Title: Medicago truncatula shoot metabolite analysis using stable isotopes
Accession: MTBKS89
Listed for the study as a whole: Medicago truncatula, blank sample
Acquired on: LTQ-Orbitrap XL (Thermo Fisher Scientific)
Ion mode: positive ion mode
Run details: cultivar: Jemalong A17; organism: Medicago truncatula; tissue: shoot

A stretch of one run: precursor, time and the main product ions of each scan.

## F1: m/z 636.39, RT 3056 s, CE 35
* 486.50 2
* 487.47 1
* 499.53 2
* 500.47 2
* 543.42 2
* 544.51 1
* 574.71 28
* 575.54 100
* 576.49 98
* 577.51 23
* 578.55 2
* 604.51 4
* 605.54 6
* 606.51 5
* 607.52 1
* 608.48 4
* 609.57 2

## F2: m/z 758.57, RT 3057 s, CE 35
* 383.40 15
* 461.51 15
* 496.03 43
* 502.50 44
* 503.47 15
* 536.56 24
* 537.85 15
* 545.40 16
* 554.58 19
* 555.60 52
* 556.95 37
* 570.88 14
* 599.39 100
* 645.14 20
* 693.59 14
* 705.43 20
* 712.79 14
* 723.27 42
* 738.32 40
* 739.47 69
* 740.77 36
* 741.53 31

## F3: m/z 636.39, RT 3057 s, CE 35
* 500.48 2
* 501.55 1
* 544.52 2
* 575.50 43
* 576.50 100
* 577.49 55
* 578.51 8
* 604.56 2
* 605.49 5
* 606.46 4
* 607.47 2
* 608.54 2
* 609.56 2

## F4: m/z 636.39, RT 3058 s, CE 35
* 485.52 1
* 486.58 2
* 499.44 1
* 500.50 2
* 543.50 2
* 544.56 1
* 574.49 36
* 575.48 100
* 576.50 84
* 577.54 19
* 578.50 1
* 603.49 1
* 604.52 5
* 605.45 6
* 606.37 4
* 607.48 2
* 608.51 3
* 609.55 1

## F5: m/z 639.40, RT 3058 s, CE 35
* 389.43 1
* 407.14 1
* 487.51 1
* 488.48 2
* 501.52 2
* 502.52 1
* 545.38 2
* 576.72 35
* 577.56 100
* 578.51 57
* 579.42 8
* 606.45 5
* 607.44 5
* 608.49 2
* 609.54 1
* 610.57 2
* 611.56 1

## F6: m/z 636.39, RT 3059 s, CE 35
* 487.47 2
* 500.48 1
* 501.50 1
* 544.51 1
* 575.46 41
* 576.47 100
* 577.49 67
* 578.51 12
* 604.61 2
* 605.61 5
* 606.54 5
* 607.46 2
* 608.51 2
* 609.52 3
* 610.62 1

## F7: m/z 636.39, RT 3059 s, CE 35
* 486.60 2
* 487.52 1
* 499.32 1
* 500.48 1
* 543.43 1
* 544.51 1
* 547.49 1
* 574.46 32
* 575.49 100
* 576.49 78
* 577.49 19
* 603.47 1
* 604.51 4
* 605.53 7
* 606.47 3
* 607.51 1
* 608.50 3
* 609.61 2

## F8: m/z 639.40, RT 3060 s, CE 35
* 488.46 2
* 501.50 2
* 545.57 1
* 576.56 54
* 577.53 100
* 578.47 47
* 579.42 6
* 605.46 2
* 606.42 5
* 607.46 4
* 608.54 2
* 609.56 2
* 610.56 2

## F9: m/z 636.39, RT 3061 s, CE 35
* 486.53 1
* 487.49 1
* 488.48 1
* 500.51 2
* 501.46 1
* 544.43 1
* 575.48 36
* 576.47 100
* 577.50 62
* 578.52 10
* 604.53 2
* 605.51 5
* 606.49 6
* 607.57 2
* 608.52 1
* 609.50 3

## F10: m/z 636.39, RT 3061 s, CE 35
* 485.36 2
* 486.54 2
* 487.58 1
* 499.47 1
* 500.51 1
* 543.50 1
* 544.55 1
* 574.56 37
* 575.52 100
* 576.46 71
* 577.49 16
* 603.35 1
* 604.48 5
* 605.47 6
* 606.44 3
* 607.57 2
* 608.45 2
* 609.51 2

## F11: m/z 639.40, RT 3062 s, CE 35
* 389.35 1
* 487.52 1
* 488.52 1
* 501.48 1
* 545.47 1
* 576.50 61
* 577.48 100
* 578.49 41
* 579.53 4
* 605.52 2
* 606.48 5
* 607.50 5
* 608.48 2
* 609.50 2
* 610.44 2

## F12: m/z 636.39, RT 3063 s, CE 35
* 487.48 2
* 500.54 1
* 501.47 1
* 544.48 1
* 545.47 1
* 575.48 46
* 576.47 100
* 577.53 60
* 578.53 10
* 604.42 2
* 605.49 5
* 606.44 5
* 607.46 3
* 608.49 2
* 609.53 2
* 610.53 1
